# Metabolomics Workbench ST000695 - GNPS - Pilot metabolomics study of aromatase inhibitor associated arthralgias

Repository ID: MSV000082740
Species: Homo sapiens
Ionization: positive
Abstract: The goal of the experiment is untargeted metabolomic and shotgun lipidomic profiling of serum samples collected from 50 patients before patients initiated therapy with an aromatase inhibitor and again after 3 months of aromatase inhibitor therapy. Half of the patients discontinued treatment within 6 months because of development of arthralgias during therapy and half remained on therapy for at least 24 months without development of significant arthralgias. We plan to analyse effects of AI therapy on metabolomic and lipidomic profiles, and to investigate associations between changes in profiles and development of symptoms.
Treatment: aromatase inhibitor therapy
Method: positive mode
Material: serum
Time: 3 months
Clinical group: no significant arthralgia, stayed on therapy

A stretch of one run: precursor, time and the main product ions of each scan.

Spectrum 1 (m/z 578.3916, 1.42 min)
{"masses": [184.0742,451.1670,502.3266,520.3405,561.2784,578.3928], "heights": [10.8,5.0,5.4,100.0,4.0,10.9]}

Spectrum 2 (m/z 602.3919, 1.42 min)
{"masses": [104.1083,184.0732,526.3293,544.3408,602.3909], "heights": [3.5,12.0,6.2,100.0,8.1]}

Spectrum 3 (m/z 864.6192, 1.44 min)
{"masses": [89.0619,133.0849,175.0958,177.1124,265.1616,309.1879,542.3266,566.3460,635.3973,679.4069,847.5992,864.6240], "heights": [0.7,2.1,0.8,1.5,0.5,0.7,0.9,0.7,1.3,10.3,1.0,100.0]}

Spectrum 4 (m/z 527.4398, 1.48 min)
{"masses": [59.0634,104.1086,113.0970,184.0722,195.0391,219.1754,327.2046,328.2106,355.2863,385.2785,386.2777,455.1888,467.1468,467.2039,467.2673,468.2768,492.3725,502.3388,509.2851,510.3884,527.4423], "heights": [27.9,2.3,6.5,1.3,1.1,4.1,1.8,2.5,1.4,0.8,17.0,1.4,1.6,0.9,2.3,11.1,1.4,1.2,8.9,1.7,100.0]}

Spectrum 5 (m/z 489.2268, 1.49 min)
{"masses": [59.0630,105.0779,119.0904,369.1853,418.3836,489.2280], "heights": [31.8,4.1,7.7,7.7,2.1,100.0]}

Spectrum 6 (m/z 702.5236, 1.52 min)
{"masses": [184.0737,503.2977,508.3361,508.3569,642.2998,685.3435,685.4978], "heights": [8.8,43.9,100.0,17.6,69.4,20.5,64.9]}

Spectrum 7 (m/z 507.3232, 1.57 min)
{"masses": [105.0718,106.0742,116.9698,184.0708,195.0362,249.1100,250.1193,267.1660,327.1820,366.2682,370.1797,384.1466,387.2023,459.2476,478.3315,490.2326,496.3391], "heights": [20.5,8.0,4.9,4.1,32.0,8.2,7.9,4.9,5.8,10.5,13.6,3.9,6.5,7.9,4.4,100.0,12.4]}

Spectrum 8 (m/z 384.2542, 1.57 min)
{"masses": [119.0853,120.0946,133.0677,175.1312,189.1351,339.1912,343.1967,349.3108,366.3013,367.2094,367.2693,367.3460], "heights": [3.9,11.8,29.0,9.5,92.2,13.3,40.0,37.0,20.7,6.9,100.0,13.8]}

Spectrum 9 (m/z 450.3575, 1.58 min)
{"masses": [81.0730,85.0269,95.0874,123.1162,144.1057,147.0896,155.0698,195.0357,217.1041,307.2621,349.1707,377.0874,389.1856,415.3160,432.3551,433.1504,433.2042,450.3553], "heights": [0.8,1.3,0.9,3.9,2.2,3.4,4.1,3.6,4.5,0.8,2.6,3.6,3.7,7.2,4.4,22.8,22.1,100.0]}

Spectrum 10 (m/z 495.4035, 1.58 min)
{"masses": [59.0633,184.0711,185.0681,195.0325,217.0185,301.1734,301.2932,364.1799,374.9317,422.2417,435.1602,435.2603,495.4069], "heights": [50.4,16.2,32.5,100.0,52.8,20.7,67.3,22.8,23.1,49.0,49.8,24.9,13.3]}

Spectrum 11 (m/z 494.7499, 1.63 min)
{"masses": [184.0718,229.0017,238.1642,284.1613,300.2899,434.2444,435.1658,459.3696,477.2261,477.3865], "heights": [67.1,10.7,10.9,29.8,100.0,58.9,73.7,22.7,77.2,51.5]}

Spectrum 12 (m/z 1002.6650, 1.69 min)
{"masses": [104.1066,184.0691,459.2483,478.3230,496.3398,497.3503,518.3270,534.2966,762.9946,924.5771,991.6705,992.6791,999.4070,1002.6566], "heights": [1.4,1.9,1.0,3.0,23.0,1.3,8.5,6.2,1.6,2.1,31.7,1.8,1.1,100.0]}
